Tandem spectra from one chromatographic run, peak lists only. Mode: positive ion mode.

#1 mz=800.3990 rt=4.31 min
203.1051;4.0 318.1792;6.4 355.2560;6.8 462.2681;22.4 463.2747;9.0 480.2756;100.0 481.2824;21.6 482.2686;5.5 496.2697;5.6 498.2884;12.1 499.2812;4.4 538.2689;5.6 597.3284;5.8 714.4119;6.8

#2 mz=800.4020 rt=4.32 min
120.0735;5.7 126.0192;8.7 187.1109;4.6 215.1337;9.2 229.1183;4.6 229.1527;4.7 337.2578;4.9 355.2620;6.5 356.2556;4.3 462.2763;16.1 463.2600;13.7 480.2725;100.0 481.2803;29.4 482.2790;5.2 498.2905;14.1 517.2947;4.7 538.2658;5.1 539.2794;4.3 544.3064;4.0 597.3288;4.6 615.3358;4.8 686.8859;4.3 714.4330;4.6

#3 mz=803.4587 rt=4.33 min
120.0851;11.1 126.0240;8.8 143.1176;7.1 159.0883;10.2 159.1221;7.1 186.0789;8.4 201.1266;9.9 208.0627;11.0 217.1280;7.1 229.1532;12.3 242.1331;7.7 298.1727;17.9 316.1387;7.3 337.2596;9.5 355.2530;15.6 360.1963;7.0 450.2588;7.5 455.2641;7.0 461.2564;10.4 462.2641;58.2 463.2698;16.2 480.2743;100.0 481.2763;22.5 482.2757;11.5 486.2879;8.2 489.2318;8.4 496.2737;8.5 518.1976;7.8 520.1829;10.5 533.1805;7.6 536.1988;8.5 538.2005;9.7 538.2795;20.0 540.3030;8.2 544.3027;9.9 572.3112;9.7

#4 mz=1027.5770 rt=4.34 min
462.2644;12.2 480.2761;100.0 481.2790;17.4 496.2675;19.4 497.2719;4.9 498.2853;38.2 499.2937;4.5 514.2811;11.2 516.2961;32.6 517.3011;5.7

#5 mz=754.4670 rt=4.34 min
126.0251;5.9 129.0981;9.6 171.1103;7.9 173.1238;7.6 175.0913;7.0 187.0704;7.3 187.1068;8.5 187.1431;11.5 188.0719;7.3 199.1760;14.0 200.1803;8.7 203.0974;5.8 213.1502;11.4 227.0983;8.1 227.1701;17.2 228.1074;7.1 228.1354;7.0 243.1395;7.4 251.1056;5.7 259.0981;8.5 268.1624;13.8 276.1617;5.8 284.1248;17.1 319.2349;6.0 338.2562;7.7 357.1996;9.1 388.7236;5.6 415.2153;100.0 416.2270;24.5 426.2621;5.7 438.2568;5.9 461.2645;6.5 462.2618;21.3 480.2798;15.3 487.2451;10.0 528.2971;17.5

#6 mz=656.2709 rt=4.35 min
86.0975;8.7 110.0706;4.2 120.0792;7.7 121.1033;4.5 136.0756;85.1 155.0774;4.9 172.1160;4.1 185.0925;6.3 187.0732;5.0 199.1810;4.5 203.1024;5.8 215.1380;8.4 216.1385;6.2 217.1304;5.0 227.1710;10.1 228.1356;4.1 231.0810;9.4 244.1354;4.8 263.1367;100.0 264.1379;24.0 272.1623;5.9 284.1975;4.1 338.2516;7.7 386.2505;4.1 394.1566;5.4 413.2422;7.7 426.1971;4.3 462.2703;10.8 533.1987;8.3 551.1940;5.9 552.2036;4.4 554.2082;8.1 555.2156;4.6 572.2162;7.5 574.2137;5.5

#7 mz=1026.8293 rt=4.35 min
462.2650;21.5 478.2584;4.9 480.2750;100.0 481.2777;8.8 496.2704;21.6 497.2724;4.8 498.2858;23.9 514.2825;8.6 516.2965;7.7

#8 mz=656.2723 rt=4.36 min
89.0565;4.1 119.0481;4.3 136.0760;64.9 137.0793;6.2 143.1176;4.2 173.1290;4.6 182.1155;4.2 187.0757;6.2 199.1774;4.7 201.1305;5.2 211.1404;4.9 213.1640;4.2 215.1380;7.4 217.1320;10.8 227.1043;5.1 229.1521;8.0 231.0748;9.4 263.1372;100.0 264.1385;19.7 274.1146;5.7 277.1248;5.7 300.1545;5.5 414.1801;4.2 480.2639;5.7 486.2739;4.8 533.1852;5.1 551.1980;6.6 552.1987;6.3 554.2010;5.1 571.2154;5.2 572.2241;9.9 574.1918;4.5 574.2348;5.2

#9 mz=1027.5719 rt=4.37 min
462.2657;10.4 480.2753;100.0 481.2771;16.9 496.2690;28.0 497.2732;6.7 498.2860;41.3 499.2900;7.1 514.2806;17.4 516.2968;30.7 517.2968;6.2 1013.5774;4.5

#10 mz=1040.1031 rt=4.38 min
229.1520;4.2 462.2666;15.2 463.2708;7.5 480.2761;100.0 481.2814;31.8 482.2813;14.4 496.2686;31.5 497.2749;8.6 498.2816;42.2 499.2881;14.8 500.2897;9.1 514.2798;13.6 515.2964;6.1 516.2957;34.5 517.2969;15.1 519.2852;5.9 532.2950;4.2 533.3143;11.8 536.2631;7.1 538.2772;30.9 539.2837;5.9 1029.5691;9.2 1030.5757;9.5 1031.5957;64.1 1032.5933;45.6 1033.6000;21.0 1034.6089;7.0 1038.5945;6.9

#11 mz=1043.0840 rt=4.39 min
126.0219;4.8 143.0867;4.7 462.2753;13.0 463.2648;6.3 478.2610;9.3 479.2788;7.1 480.2761;100.0 481.2807;27.7 482.2814;8.4 483.2707;5.7 496.2685;46.5 497.2810;7.7 498.2831;38.5 499.2876;15.8 514.2850;28.1 515.2972;9.8 516.2963;42.3 517.3036;7.0 518.3045;4.4 528.3152;6.9 531.3035;9.9 532.2924;15.3 533.3213;12.6 535.3290;7.7 536.2500;10.0 538.2769;39.1 539.2882;14.2 868.7319;4.6 1011.5668;11.4 1029.5670;13.4 1030.5730;12.0 1031.5940;70.5 1032.5983;38.8 1033.5902;15.0 1034.5955;9.7 1035.5734;4.3

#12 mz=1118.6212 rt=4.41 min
284.1367;7.6 312.2274;4.2 462.2633;11.2 475.2978;5.3 480.2765;21.3 481.2705;6.5 496.2733;9.4 498.2885;6.2 531.2538;100.0 532.2571;41.5 533.2598;9.6 536.2661;4.1 538.2748;5.8 588.3774;13.3 694.3243;21.1 794.4016;8.1 871.5165;4.6 972.5583;5.0 1118.6270;50.5

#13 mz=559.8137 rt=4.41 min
120.0795;11.0 130.0509;29.8 136.0740;13.8 147.0761;71.4 159.0931;8.6 170.0446;9.0 185.1659;9.5 199.1524;13.1 199.1802;64.9 213.0870;9.3 213.1632;11.5 227.1734;100.0 228.1789;13.7 229.1554;12.1 230.1123;9.9 231.0957;16.6 238.1150;8.7 248.1234;61.9 249.1277;9.9 256.1405;12.1 263.1373;17.1 284.1376;28.0 302.1352;9.0 326.2449;59.8 376.2256;10.9 385.1844;29.6 397.3248;15.6 425.3174;18.3 462.2747;10.9 475.2920;9.6 489.3022;15.1 513.2384;23.2 514.2414;9.5 531.2584;39.4 532.2580;12.5 558.2500;13.1

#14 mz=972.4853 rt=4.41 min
126.0206;17.9 187.1116;8.5 215.1393;7.6 217.1548;8.7 229.1571;8.1 242.1439;7.5 247.1157;15.4 337.2461;11.6 388.1007;11.1 389.1653;7.4 397.2839;7.9 431.1961;25.9 447.2786;7.6 462.2636;13.2 464.2775;7.4 467.7479;7.4 473.1855;20.6 480.2812;27.3 481.2729;17.9 496.2686;22.8 497.2875;13.4 498.2848;13.6 501.1813;29.8 502.1838;21.9 503.1946;7.4 516.3149;9.1 545.3639;7.7 572.2227;67.9 573.2184;24.6 574.2327;10.4 578.2690;12.1 643.2526;100.0 644.2640;19.6 756.3386;70.7 757.3475;12.0 855.3972;23.3

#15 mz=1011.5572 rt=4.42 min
104.0553;4.1 126.0223;9.0 229.1532;4.1 276.1271;4.2 335.2369;5.8 460.2508;11.0 462.2661;28.7 463.2633;10.7 478.2519;8.5 480.2761;36.5 481.2776;14.3 482.2759;8.0 496.2711;100.0 497.2725;14.7 498.2871;42.9 499.2857;12.7 514.2877;4.7 516.3063;4.5 538.2882;4.4 540.2590;4.2 836.7540;4.1 881.1536;4.3 1009.5388;5.8

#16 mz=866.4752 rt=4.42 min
126.0216;9.1 191.1407;5.9 243.1369;5.3 260.1096;10.7 261.1183;10.6 279.1183;5.2 281.2082;6.2 295.1268;5.2 317.2115;17.6 337.2549;5.0 346.1139;5.1 350.1549;6.9 353.2323;100.0 354.2342;20.3 355.2618;7.3 371.2481;6.1 373.2689;6.1 374.1700;5.4 409.2198;5.2 450.2630;9.1 460.2439;6.8 462.2657;29.0 463.2616;6.2 464.2573;9.0 478.2630;8.7 480.2755;36.5 481.2800;21.4 496.2710;22.2 497.2725;7.1 498.2927;12.6 499.3008;6.0 516.2979;7.9 517.2940;8.4 537.3455;5.6 538.2809;5.1 737.1611;5.2

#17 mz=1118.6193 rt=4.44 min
86.0970;4.8 126.0268;9.4 142.1254;4.8 248.1242;4.3 337.2472;5.5 425.3129;8.0 426.2997;4.5 462.2656;12.2 463.2698;6.2 475.2814;4.6 478.2554;5.3 480.2773;30.2 481.2738;10.7 489.3028;5.4 496.2698;16.0 497.2735;8.4 498.2831;9.6 514.2935;5.0 531.2523;100.0 532.2570;33.9 533.2599;6.0 536.2749;7.8 538.2758;7.5 539.2856;4.4 540.2756;5.3 560.3788;5.4 588.3970;7.7 601.2999;6.2 685.4159;4.9 694.3227;25.5 732.3711;6.4 871.4974;6.9 966.1381;5.1 972.5677;10.8 974.5512;4.4 1118.6212;45.3

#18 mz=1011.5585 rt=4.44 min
126.0216;7.8 203.1036;6.1 462.2661;18.8 478.2629;17.5 480.2761;36.3 481.2830;8.0 482.2811;5.0 496.2710;100.0 497.2732;27.0 498.2767;20.8 516.2927;4.4

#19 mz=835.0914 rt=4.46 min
120.0800;25.6 201.1196;4.7 203.1013;100.0 204.1056;15.0 302.1484;4.4 350.1688;11.5 356.2379;4.7 478.2290;4.1 480.2774;7.7 482.2850;4.5 496.2738;19.0 497.2679;12.6 498.2800;5.0 499.2899;7.1 510.3257;5.1 536.2686;5.1 538.2850;8.8 617.2833;11.0 623.4094;6.4 832.8398;4.4

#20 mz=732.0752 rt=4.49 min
84.0471;6.2 101.0723;6.8 126.0244;9.1 129.1030;9.1 159.0914;4.8 183.1104;4.8 200.1376;4.6 201.1255;6.3 215.1345;8.2 217.0658;4.5 229.1525;5.6 244.1289;100.0 245.1305;16.4 248.1161;5.7 260.1022;12.3 261.1476;5.2 301.1005;5.0 305.1314;5.0 315.1637;19.9 318.1796;4.5 328.1944;5.0 359.1430;6.9 369.1583;5.1 419.1828;5.0 443.2384;11.2 460.2464;7.7 462.2622;19.2 464.2871;7.2 471.2941;5.0 480.2816;7.2 515.2391;4.8 538.2613;4.8 556.3430;5.0 572.2458;5.7 645.3663;5.2 682.4154;5.5

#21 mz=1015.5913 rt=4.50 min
337.2502;9.4 460.2487;4.9 462.2644;100.0 463.2696;25.0 464.2775;29.7 465.2813;8.2 478.2600;10.0 480.2759;76.3 481.2797;23.2 482.2808;8.2 496.2704;22.7 497.2765;9.1 498.2861;61.8 499.2883;17.2 500.2939;5.7 516.2985;28.6 517.3033;9.3

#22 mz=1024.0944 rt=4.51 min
337.2518;5.4 460.2473;5.7 462.2668;39.8 463.2662;11.3 464.2802;17.5 478.2662;20.3 480.2769;51.6 481.2817;14.4 482.2819;8.0 496.2718;62.7 497.2713;10.6 498.2867;92.2 499.2876;21.1 500.2949;12.1 501.3027;4.8 514.2834;14.5 516.2973;100.0 517.2988;29.4 518.2981;17.6 519.2971;6.5 522.2729;4.2 533.3210;5.3 538.2707;9.0 993.5392;4.2 995.5585;4.5 999.5968;4.1 1011.5541;10.8 1013.5637;6.7 1014.5836;8.4 1015.5941;42.0 1016.6016;23.4 1017.5878;6.8 1018.6187;7.4

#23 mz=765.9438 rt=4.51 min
337.2482;10.6 338.2600;4.7 460.2484;4.2 462.2639;100.0 463.2686;36.5 464.2746;29.2 465.2731;11.6 478.2563;7.1 480.2772;87.4 481.2806;31.5 482.2882;12.4 496.2681;9.9 498.2859;96.9 499.2898;30.7 500.2940;6.6 514.2831;5.5 516.2953;37.6 517.3013;21.5 518.2808;4.1 518.3076;4.3

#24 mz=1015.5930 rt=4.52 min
337.2513;8.5 462.2643;100.0 463.2674;30.8 464.2756;14.5 478.2616;6.2 480.2742;66.5 481.2771;23.3 482.2775;7.2 496.2719;6.7 498.2852;54.0 499.2894;16.0 500.2892;4.1 516.2957;27.5 517.2990;7.0

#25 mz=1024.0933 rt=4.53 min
462.2632;30.6 463.2647;9.3 464.2800;4.8 478.2621;5.7 480.2779;43.6 481.2762;12.3 496.2664;13.2 498.2855;91.4 499.2900;31.6 500.2914;7.8 514.2828;11.6 516.2947;100.0 517.2983;26.2 518.3007;10.2 519.2986;4.5 1011.5714;4.5 1012.5707;4.6 1013.5813;10.5 1014.5840;4.1 1015.5947;45.4 1016.5958;27.7 1017.6046;13.5 1018.5939;6.0

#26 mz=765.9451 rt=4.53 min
337.2534;7.1 462.2658;100.0 463.2672;24.3 464.2775;25.8 465.2801;5.6 480.2766;78.5 481.2765;25.1 482.2819;9.0 498.2867;84.5 499.2894;24.1 500.2849;10.4 516.2968;43.1 517.3010;10.5 518.2899;4.6

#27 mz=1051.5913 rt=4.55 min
462.2634;27.7 463.2645;7.2 480.2779;24.3 481.2757;11.4 482.2711;5.4 498.2854;59.3 499.2865;18.4 500.2971;6.3 516.2954;78.6 517.2988;26.3 518.2958;9.5 533.3222;72.1 534.3246;20.1 535.3300;8.2 536.2665;4.2 538.2827;24.6 539.2825;4.9 1013.6039;6.5 1031.5891;100.0 1032.5923;57.1 1033.5951;41.6 1034.5848;13.6

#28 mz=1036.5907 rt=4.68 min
337.2514;8.0 462.2654;100.0 463.2685;63.4 464.2665;25.6 465.2691;6.1 480.2755;82.0 481.2791;53.5 482.2765;26.1 483.2791;5.8 498.2863;90.8 499.2900;58.0 500.2890;24.9 501.2863;5.7 516.2972;48.3 517.3002;34.2 518.2996;13.7 1031.5931;18.4 1032.5936;28.9 1033.5917;22.7 1034.5929;9.3

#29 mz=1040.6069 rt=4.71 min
462.2674;13.9 463.2762;7.2 480.2775;19.3 481.2776;5.7 498.2880;30.8 499.2893;6.2 516.2952;33.1 517.2972;9.2 518.2977;5.2 519.3055;4.3 533.3248;31.8 534.3268;10.4 538.2798;10.1 1015.6114;4.3 1031.5907;100.0 1032.5923;60.3 1033.5923;29.5 1034.5967;10.6 1035.5864;4.6

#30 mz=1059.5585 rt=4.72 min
462.2037;7.0 462.2634;50.3 463.2717;21.2 464.2730;6.5 480.2755;68.5 481.2759;26.9 482.2823;16.2 496.2718;8.1 498.2914;62.1 499.2822;13.9 500.2839;6.6 516.2971;100.0 517.3036;36.2 518.3074;6.2 533.3250;52.2 534.3277;18.9 535.3272;16.9 538.2756;15.0 540.2874;9.8 544.3570;7.0 554.2421;7.4 562.3609;6.3 572.1948;6.2 1015.5837;6.4 1029.5780;6.6 1031.6010;46.8 1032.5981;36.4 1033.0791;6.5 1033.6129;18.9 1035.5991;10.1 1048.6278;7.3 1053.5636;20.6 1054.4711;13.0 1054.5894;27.7 1055.5892;16.5 1056.5851;9.6

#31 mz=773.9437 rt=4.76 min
337.2501;10.0 462.2657;100.0 463.2694;29.2 464.2652;8.8 480.2765;76.3 481.2806;23.0 482.2786;5.8 498.2874;69.6 499.2866;19.0 500.2886;5.1 516.2986;40.0 517.2974;11.1

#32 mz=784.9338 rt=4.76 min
337.2502;9.3 462.2630;71.5 463.2709;19.6 464.2745;7.9 480.2739;57.3 481.2779;15.6 498.2892;48.6 499.2963;12.5 500.2964;6.6 516.2975;24.4 517.2953;12.8 520.2722;11.4 538.2799;100.0 539.2807;30.7 540.2317;4.1 540.2785;7.6 541.2760;5.4

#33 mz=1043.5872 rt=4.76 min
462.2694;33.0 463.2655;11.3 464.2554;5.8 480.2771;23.0 481.2798;9.9 498.2888;60.2 499.2943;12.1 500.3032;5.2 516.2978;68.2 517.2993;14.7 518.2975;7.1 533.3271;38.4 534.3293;8.9 538.2806;15.4 539.2899;8.1 1013.5843;5.7 1031.5923;100.0 1032.5973;65.3 1033.6006;30.8 1034.5979;7.7

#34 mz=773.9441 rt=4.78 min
337.2513;10.8 462.2650;100.0 463.2683;23.2 464.2661;8.6 480.2756;68.2 481.2783;20.0 482.2783;5.9 498.2852;60.7 499.2902;18.8 500.2853;5.9 516.2979;28.4 517.3007;8.9

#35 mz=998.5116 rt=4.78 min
337.2484;8.3 462.2639;100.0 463.2668;27.4 464.2667;11.1 480.2749;69.7 481.2778;17.9 482.2837;5.4 498.2860;49.1 499.2884;14.7 500.2819;4.3 516.2975;21.8 517.3093;6.2

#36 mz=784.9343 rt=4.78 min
229.1600;4.8 337.2476;11.3 387.2220;6.0 462.2646;90.6 463.2610;17.9 464.2768;10.6 480.2747;48.7 481.2833;15.4 482.2768;8.2 498.2855;43.3 499.2945;7.6 500.2990;6.7 516.2968;35.6 517.2949;8.1 518.3001;5.6 520.2712;12.2 522.2891;4.0 533.3307;7.6 536.2618;5.6 538.2796;100.0 539.2827;28.8 540.2790;20.2

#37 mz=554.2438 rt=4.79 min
116.0676;2.6 129.0997;9.1 136.0734;10.7 137.0796;7.8 143.1202;4.9 148.0023;7.8 167.0181;2.5 177.0542;2.5 201.1219;14.9 202.0979;2.7 209.1337;3.2 211.1450;2.5 229.1236;6.2 243.1111;2.9 253.1917;2.4 256.0645;2.9 268.1684;2.6 319.2274;4.0 343.2338;2.6 351.1295;2.4 359.2506;3.6 377.1765;2.6 412.1404;2.6 413.2688;6.7 463.2574;2.6 484.2504;7.8 485.2554;3.7 501.2225;2.5 502.2655;8.6 524.8514;2.7 535.2075;2.5 536.2373;17.2 538.2741;6.2 539.2770;3.4 551.1966;5.9 554.2429;100.0

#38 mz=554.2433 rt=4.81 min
126.0236;5.9 129.1020;3.3 136.0748;6.9 138.0835;2.3 148.0015;12.4 159.0887;2.2 173.1318;2.5 183.1118;4.3 201.1220;6.7 213.1635;3.0 240.1304;2.3 249.1545;3.1 356.2083;2.4 357.2316;2.5 359.2316;2.8 373.2332;2.5 395.2582;4.3 396.2635;4.1 401.3048;3.3 413.2638;5.5 414.2670;3.9 423.3217;2.4 442.7234;2.7 462.2739;6.7 479.1654;2.6 484.2491;10.0 500.2289;3.1 502.2309;3.4 502.2624;5.6 503.2541;5.6 518.1962;2.6 520.2746;10.0 536.2292;22.1 538.2667;4.2 552.2010;3.7 554.2440;100.0

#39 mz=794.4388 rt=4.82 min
86.0968;9.1 120.0835;7.6 263.1394;9.9 279.1034;6.0 337.2220;6.4 337.2471;8.6 338.2499;8.1 385.2305;4.5 403.2802;5.0 419.2161;4.5 419.2390;8.7 462.2137;5.0 462.2685;80.4 463.2672;23.8 464.2821;15.0 480.2748;65.2 481.2761;12.7 482.2678;9.3 498.2839;75.5 499.2930;10.9 514.2711;7.0 516.2955;60.9 517.2994;20.0 532.3093;26.1 533.1709;6.2 533.3302;38.3 534.3226;6.8 535.3223;5.2 538.2809;100.0 539.2892;21.9 540.2792;5.5 554.2399;10.1 560.2477;8.3 561.2681;5.8 578.2360;4.5 794.4370;11.3

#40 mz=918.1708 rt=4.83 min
159.0956;10.9 205.1244;10.2 206.9851;9.3 217.1550;9.3 219.1323;18.9 227.1592;9.8 232.1346;9.5 263.1328;13.6 288.1433;9.1 337.2555;10.4 357.1830;11.0 359.2650;10.7 400.2389;11.2 401.1393;9.5 402.1758;9.1 427.2534;10.7 430.1930;9.3 455.2433;10.2 462.2639;100.0 463.2632;17.7 464.2787;16.4 465.2422;12.7 480.2724;56.0 481.2766;24.3 498.2837;15.8 516.2926;20.2 518.2649;9.8 535.3198;11.3 538.2774;17.1 571.2288;11.5 655.3553;9.3 746.0522;11.8 746.4056;9.9 746.7350;12.9 746.7834;10.9 856.7692;10.1

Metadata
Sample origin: Mus musculus
Mass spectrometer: maXis 4G
Study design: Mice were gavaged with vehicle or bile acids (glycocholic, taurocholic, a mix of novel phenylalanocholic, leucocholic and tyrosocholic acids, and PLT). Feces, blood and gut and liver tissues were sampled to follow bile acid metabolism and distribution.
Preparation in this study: Samples extracted with methanol-water (7:3) with sulfadimethoxine internal standard; reverse phase C18 LC-MS on a maXis qTOF, positive electrospray.
Sample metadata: material: duodenum; extract: methanol-water (7:3); treatment: vehicle
Title: Bile acids gavage experiment
Accession: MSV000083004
